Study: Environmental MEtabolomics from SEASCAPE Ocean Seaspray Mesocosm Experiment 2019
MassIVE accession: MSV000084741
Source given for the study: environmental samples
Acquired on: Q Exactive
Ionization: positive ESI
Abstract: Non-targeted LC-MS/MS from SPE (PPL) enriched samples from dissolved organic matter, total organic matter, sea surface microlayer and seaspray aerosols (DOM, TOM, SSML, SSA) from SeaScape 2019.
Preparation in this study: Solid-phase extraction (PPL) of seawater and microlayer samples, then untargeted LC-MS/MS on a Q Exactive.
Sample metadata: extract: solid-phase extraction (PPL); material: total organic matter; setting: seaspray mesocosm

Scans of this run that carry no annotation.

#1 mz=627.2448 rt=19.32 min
mz = [184.0729,453.1927,468.2169,481.2006,495.2163,496.2098,523.2508,551.2483,554.2369,566.2683,568.1629,568.2524,569.2567]
h = [4,5,5,13,14,10,6,9,9,4,13,100,17]

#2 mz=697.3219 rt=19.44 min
mz = [104.1067,184.0734,551.2791,566.3076,611.3067,623.3119,624.3187,625.3203,638.3351]
h = [34,100,19,13,13,21,63,19,32]

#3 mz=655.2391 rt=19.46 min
mz = [104.1069,451.2128,452.2169,465.2280,466.2356,467.2466,468.2260,492.2292,493.2202,495.2028,496.2215,497.2268,509.1983,510.1252,510.2012,511.2057,518.2099,519.2179,520.2238,521.2158,523.2371,524.2416,525.2617,551.2468,552.2518,568.1212,568.1641,568.2526,569.1232,569.1665,569.2562,570.2594,583.2600,584.2816,596.2465]
h = [9,9,12,14,22,15,5,9,7,33,34,8,32,4,38,6,4,19,29,14,6,19,15,16,20,6,12,93,7,14,100,12,5,9,7]

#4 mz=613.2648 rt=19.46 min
mz = [115.0866,477.2316,478.2371,486.2269,506.2313,507.2342,509.2562,510.2607,526.2388,537.1490,537.1849,537.2667,538.2701,539.2598,541.2821,569.2054,569.2956,570.2983,585.2924]
h = [4,10,4,9,26,10,7,5,6,6,9,100,41,7,5,7,61,25,8]

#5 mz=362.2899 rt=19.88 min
mz = [361.0082,361.1047,361.1495,362.0182,362.0791,362.1090,362.1514,362.2428]
h = [3,5,9,24,23,14,100,8]

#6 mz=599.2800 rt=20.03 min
mz = [453.2221,468.2413,479.2705,505.2508,509.2849,511.2968,537.2762,553.2796,554.2827,555.2161,555.2866,581.2686]
h = [5,6,9,24,6,23,19,9,9,8,100,4]

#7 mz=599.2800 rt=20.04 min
mz = [453.2195,468.2452,479.2711,505.2502,509.2857,510.3081,511.2975,526.2640,537.2769,553.2977,554.3027,555.1793,555.2183,555.3054]
h = [5,6,9,21,5,6,22,4,17,6,9,5,10,100]

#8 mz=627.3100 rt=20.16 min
mz = [421.2473,422.2493,423.2458,465.2395,466.2320,467.2355,468.2521,480.2562,481.2640,494.2755,495.2813,508.2951,509.2998,510.2893,523.3007,539.2758,549.2962,551.2946,552.2885,553.2917,554.2116,554.2980,567.2888,581.3246,582.3361,583.2474,583.3399]
h = [5,7,13,7,19,45,5,5,8,5,8,7,12,28,8,5,4,8,12,38,12,100,20,27,8,10,89]

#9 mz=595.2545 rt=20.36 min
mz = [434.2451,475.2496,476.2539,477.2271,478.2354,479.2394,501.2283,502.2321,503.2062,504.2108,507.2752,508.2789,519.2375,533.2545,534.2579,551.1602,551.1974,551.2650,552.2682,559.2505,577.2626,578.2655]
h = [5,13,5,6,13,4,41,16,16,6,35,12,5,28,11,6,9,100,37,5,13,6]

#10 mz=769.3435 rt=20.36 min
mz = [104.1070,132.1012,184.0732,609.2952,623.3057,624.3109,636.3157,637.3239,638.3291,682.3272,683.3240,695.3394,696.2288,696.3436,697.3461,709.3516]
h = [38,16,50,23,26,15,18,51,28,17,11,26,15,100,46,27]

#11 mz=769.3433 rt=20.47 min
mz = [69.9404,104.1069,132.1012,609.2777,610.2952,623.3088,624.3124,636.3194,637.3256,638.3286,639.3327,651.3151,663.3127,677.3288,682.3268,683.3303,695.3369,696.3436,697.3492,698.3540,709.3550,710.3649]
h = [14,51,16,32,15,46,19,18,88,49,21,19,17,15,27,22,47,100,58,13,27,32]

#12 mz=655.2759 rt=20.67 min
mz = [297.1245,353.1495,423.2187,424.2300,428.3477,437.2336,438.2401,439.2568,446.3472,464.2673,466.2759,467.2205,468.2152,477.2416,481.2369,482.2411,508.2259,519.2555,520.2599,523.2870,524.2930,525.2695,526.2698,539.2461,551.2689,552.2879,553.2642,554.2675,567.2813,568.2008,568.2886,569.2932,577.2675,578.2706,595.2803,596.2839]
h = [17,13,18,10,10,38,50,15,29,10,17,26,18,13,59,49,19,65,42,46,40,46,28,21,72,45,22,11,28,12,100,55,23,29,21,16]

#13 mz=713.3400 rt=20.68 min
mz = [552.2712,553.2888,565.2991,566.2842,567.3052,580.3205,581.3273,582.3224,606.3011,624.3127,625.3240,626.3289,638.3334,639.2327,639.3396,640.2357,640.3430,653.3537,680.3436,681.3446]
h = [23,8,6,32,9,14,27,7,7,8,20,12,42,14,100,7,38,8,10,5]

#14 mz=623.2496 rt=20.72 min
mz = [477.2297,491.2207,492.2520,501.2286,502.2379,503.2225,519.2538,521.2205,536.1764,536.2582,551.2649,562.2730,563.2552,564.2554]
h = [24,51,9,10,6,5,8,5,10,100,6,5,9,8]

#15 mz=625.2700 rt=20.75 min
mz = [422.2452,451.2128,452.2166,453.2220,465.2285,466.2339,467.2390,468.2427,477.2708,478.2736,480.2482,492.2108,493.2691,494.2660,495.2689,503.2444,504.2479,505.2542,509.2177,510.2212,521.2548,522.2583,523.2558,524.2372,526.2563,527.2609,537.2515,538.2566,539.2605,540.2644,547.2335,548.2382,549.2431,565.2444,566.2483,567.2519]
h = [13,36,45,14,38,74,40,7,8,9,8,19,42,54,18,25,36,10,11,12,41,51,20,27,7,9,16,91,100,23,11,17,9,36,52,16]

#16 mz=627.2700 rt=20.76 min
mz = [402.2140,451.2189,452.2140,453.2198,454.2347,465.2388,466.2321,467.2366,468.2425,479.2762,481.2632,493.2690,494.2288,494.2805,495.2675,496.2845,503.2525,504.2548,505.2506,510.2401,511.2241,521.2651,522.2690,523.2621,524.2502,525.2395,528.2731,538.2611,539.2582,540.1947,540.2635,549.2399,566.2628,567.2504,568.2746,583.3015]
h = [6,8,15,29,6,9,20,40,28,9,9,11,11,12,42,9,7,8,33,6,15,9,6,54,9,31,7,13,40,7,100,21,7,64,6,9]

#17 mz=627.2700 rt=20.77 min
mz = [423.2530,451.2185,452.2170,453.2203,454.2371,465.2394,466.2330,467.2358,468.2428,477.2684,479.2823,493.2235,493.2674,494.2285,494.2814,495.2662,496.2750,503.2538,504.2552,505.2505,511.2234,521.2674,522.2626,523.2618,524.2559,525.2410,528.2747,538.2574,539.2579,540.1959,540.2633,549.2409,566.2607,567.2512,568.2742,583.3000]
h = [9,6,13,30,6,9,25,48,32,7,10,10,9,14,14,49,12,8,8,36,16,7,13,53,8,24,6,15,42,6,100,18,7,66,7,7]

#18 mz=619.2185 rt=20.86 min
mz = [443.2227,457.2019,470.2096,471.2184,472.1413,472.1696,472.2255,473.2354,484.2018,486.2171,487.2121,488.2198,497.1972,498.2044,499.2128,515.2244,532.2263,559.2593]
h = [9,7,4,20,5,7,100,9,4,5,21,26,20,24,10,6,45,5]

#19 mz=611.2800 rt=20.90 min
mz = [423.2531,461.2343,477.2335,478.2372,479.2473,485.2433,486.2507,487.2404,488.2213,496.2885,501.2321,504.2593,505.2668,515.2559,516.2643,517.2648,523.2664,524.2579,531.2558,532.2456,533.1810,533.2617,543.2479,550.2708,551.2582,552.2822,561.2597,579.2728,593.2886]
h = [7,9,11,11,11,7,7,35,5,5,9,6,16,12,7,38,17,14,11,14,12,100,7,9,24,34,61,14,28]

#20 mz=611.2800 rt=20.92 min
mz = [338.8689,461.2370,477.2340,478.2374,479.2457,486.2448,487.2412,488.2283,491.2403,501.2329,502.2404,505.2551,515.2535,516.2574,517.2501,523.2690,531.2517,532.2588,533.1812,533.2617,537.2592,543.2513,550.2703,551.2756,552.2831,561.2597,579.2725,593.2889]
h = [5,10,10,13,7,8,37,7,5,10,6,17,8,8,41,14,10,15,10,100,6,10,10,33,40,62,17,34]

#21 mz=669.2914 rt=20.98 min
mz = [437.2335,451.2495,452.2554,453.2609,480.2895,481.2241,482.2274,495.2393,496.2443,497.2502,505.2693,506.2730,522.2388,523.2458,533.2550,534.2587,535.2609,537.2981,538.2978,539.2980,551.2636,552.2689,565.2837,566.2853,567.2828,568.2650,577.2446,578.2491,581.2772,582.3011,583.2866,584.2913,591.2605,592.2838,609.2930,610.2939]
h = [18,43,59,26,13,30,35,57,67,22,18,19,20,22,75,69,14,32,46,23,27,17,65,63,31,23,20,19,15,100,74,14,20,21,23,23]

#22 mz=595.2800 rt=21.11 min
mz = [461.2264,462.2341,463.2391,507.2447,533.2559,534.2751,535.1593,535.1971,535.2776,567.2917]
h = [7,10,6,6,6,24,5,11,100,4]

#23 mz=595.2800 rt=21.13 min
mz = [461.2282,462.2332,463.2390,507.2448,533.2554,534.2759,535.1595,535.1976,535.2783]
h = [7,10,8,7,6,24,5,12,100]

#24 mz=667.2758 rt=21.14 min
mz = [115.0842,463.2507,464.2542,477.2672,478.2718,479.2353,504.2521,505.2523,507.2388,508.2445,521.2153,522.2191,531.2396,532.2448,533.2256,535.2790,536.2778,548.2424,549.2505,550.2565,563.2659,564.2665,565.2443,566.2474,580.2676,581.2710,607.2505,608.2690,609.2261,623.2917,652.2948]
h = [5,12,5,15,20,6,7,5,15,11,100,33,19,16,4,7,12,5,49,20,18,5,43,13,98,28,13,4,6,5,5]

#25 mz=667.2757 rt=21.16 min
mz = [115.0873,458.2225,517.2389,521.2561,533.2682,543.2579,549.1854,549.2683,550.2728,564.2519,575.2850,577.2670,580.2925,593.2983,594.3003,603.2851,607.3159,608.3201,609.2960,635.3126,652.3181,653.3215]
h = [11,7,17,12,8,12,12,100,18,7,11,17,7,7,8,23,53,9,34,6,15,8]

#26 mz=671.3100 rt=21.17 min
mz = [402.2166,439.2527,452.2545,453.2625,454.2702,482.2381,483.2363,484.2429,496.2426,497.2524,498.2587,507.2796,523.2453,524.2526,525.2607,526.2655,533.2536,534.2593,535.2684,536.2795,538.2922,539.2989,540.3056,551.2631,552.2726,566.2857,567.2941,568.3072,569.2899,579.2773,582.3002,583.3059,584.3162,585.3202,593.2935,611.3065]
h = [14,15,24,52,38,17,35,15,28,63,34,25,18,28,30,13,15,44,85,25,20,50,30,20,36,38,72,23,24,26,13,52,100,26,24,36]

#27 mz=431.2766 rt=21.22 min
mz = [93.0703,119.0863,133.1013,147.1172,183.1183,400.2686,403.1955,404.2091,415.2000,416.2079,417.1713,417.2154,431.2757]
h = [1,1,1,1,1,1,2,1,1,1,1,1,100]

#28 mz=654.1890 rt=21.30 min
mz = [492.1017,494.0634,494.0932,494.1528,506.1164,520.1318,521.1369,522.1426,537.1727,594.0933,594.1884]
h = [6,4,6,100,4,21,44,10,13,7,73]

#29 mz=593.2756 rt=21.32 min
mz = [460.2245,461.2303,462.2354,494.1538,495.1563,533.1913,533.2709,534.1574,534.1941,534.2747,535.2772]
h = [6,11,8,12,5,5,48,5,11,100,26]

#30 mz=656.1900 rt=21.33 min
mz = [494.1113,495.1616,496.0613,496.0916,496.1516,497.1536,508.1301,522.0684,522.1460,523.1520,524.1597,539.1870,595.1934,596.0947,596.1899,597.1935]
h = [6,8,5,8,100,14,5,6,57,39,14,12,4,10,72,11]

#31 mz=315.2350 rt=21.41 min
mz = [314.0211,314.0813,314.1688,315.0149,315.0822]
h = [2,15,1,11,100]

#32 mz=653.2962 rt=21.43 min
mz = [465.2275,480.2512,493.2229,494.2391,507.2532,508.2593,509.2642,533.2547,548.2568,549.1816,549.2673,550.2709,562.2585,565.2838,577.3010,578.2855,579.2838,580.2890,581.2742,593.2789,594.1648,594.2103,594.3051,595.2134,595.3082,596.3123,609.3282,621.2957,635.3120]
h = [11,9,26,9,28,22,5,7,5,5,46,19,7,5,18,6,7,19,6,6,5,14,100,5,39,4,5,5,6]

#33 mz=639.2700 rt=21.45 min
mz = [435.2537,448.2671,449.2648,450.2786,477.2402,478.2332,479.2356,491.2210,492.2251,493.2277,503.2512,504.2565,507.2795,508.2892,535.2649,537.2596,550.2737,551.2785,552.1970,552.2830,579.2725]
h = [4,4,6,4,5,10,22,4,12,22,8,5,4,8,6,6,8,18,12,100,7]

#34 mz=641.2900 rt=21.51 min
mz = [295.1414,403.2283,421.2468,422.2430,423.2464,424.2491,449.9623,450.2837,452.2289,453.2319,465.2393,466.2314,467.2362,468.2518,493.2260,503.2520,504.2583,505.2505,507.2918,508.2815,509.2816,510.3044,525.2562,535.2823,536.2890,537.2921,538.2653,539.2727,552.2860,553.2910,554.2972,563.2758,580.2791,581.2867,595.3015,597.3082]
h = [5,5,8,17,21,18,5,7,9,14,14,24,46,11,9,12,8,50,8,17,52,18,12,14,12,78,9,27,9,31,100,22,7,45,9,7]

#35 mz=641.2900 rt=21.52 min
mz = [408.2337,409.2361,422.2413,423.2455,424.2601,452.2273,452.2924,453.2200,465.2397,466.2327,467.2354,468.2534,495.2778,503.2545,504.2602,505.2511,507.2845,508.2924,509.2827,510.2898,525.2457,535.2811,536.2883,537.2773,538.2699,539.2550,552.2872,553.2734,554.2091,554.2797,563.2576,580.2798,581.2676,595.3029,623.2949,639.2994]
h = [8,8,21,33,14,13,7,17,8,27,53,16,7,11,14,50,7,16,62,24,17,12,18,100,7,30,13,43,10,99,25,7,43,8,7,8]

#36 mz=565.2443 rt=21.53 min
mz = [420.2303,421.2376,424.2256,452.2209,453.2237,461.2451,462.2385,475.2528,476.2605,477.2742,478.2898,479.2463,488.2339,489.2272,490.2260,491.2537,492.2302,493.2646,494.2640,501.2429,503.1526,503.1857,503.2444,504.2470,505.2436,506.2486,507.2716,521.1577,521.1938,521.2703,522.2741,533.2568,536.2693,537.2681,538.2705]
h = [5,6,5,25,8,6,4,11,5,18,4,9,7,7,6,8,19,26,7,7,7,9,100,44,10,4,7,4,6,68,23,8,6,32,11]

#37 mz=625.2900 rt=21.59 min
mz = [422.2487,423.2522,424.2578,461.2219,477.2317,479.2411,487.2495,501.2201,503.2597,505.2519,517.2680,519.2414,537.2780,545.2558,546.2582,547.1550,547.1922,547.2607,565.2717,566.2967,575.2559,579.3028,593.2863,607.3005]
h = [5,5,4,8,4,5,6,10,5,14,4,5,22,7,10,7,7,100,8,12,37,6,5,16]

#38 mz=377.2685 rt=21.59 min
mz = [375.9765,376.0009,376.0190,376.0860,377.0901]
h = [1,1,2,73,100]

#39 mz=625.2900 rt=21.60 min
mz = [461.2222,487.2447,501.2175,505.2541,537.2776,545.2539,546.2576,547.1938,547.2772,566.2975,575.2747,593.2875,607.3043]
h = [6,7,7,11,15,7,12,10,100,9,27,5,11]

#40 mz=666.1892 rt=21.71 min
mz = [491.1277,505.1454,506.1524,507.1581,517.1077,518.1622,519.1621,520.0688,520.1475,521.1506,531.1270,532.1324,533.1398,534.1621,535.1540,537.1515,546.0797,546.1644,547.1583,548.1674,549.1569,550.1591,564.1758,578.1935,579.1964,606.0474,606.0937,606.1917,607.0959,607.1945]
h = [4,8,18,4,11,9,11,5,56,17,5,5,28,32,9,5,5,58,38,11,5,5,7,15,5,5,14,100,5,39]
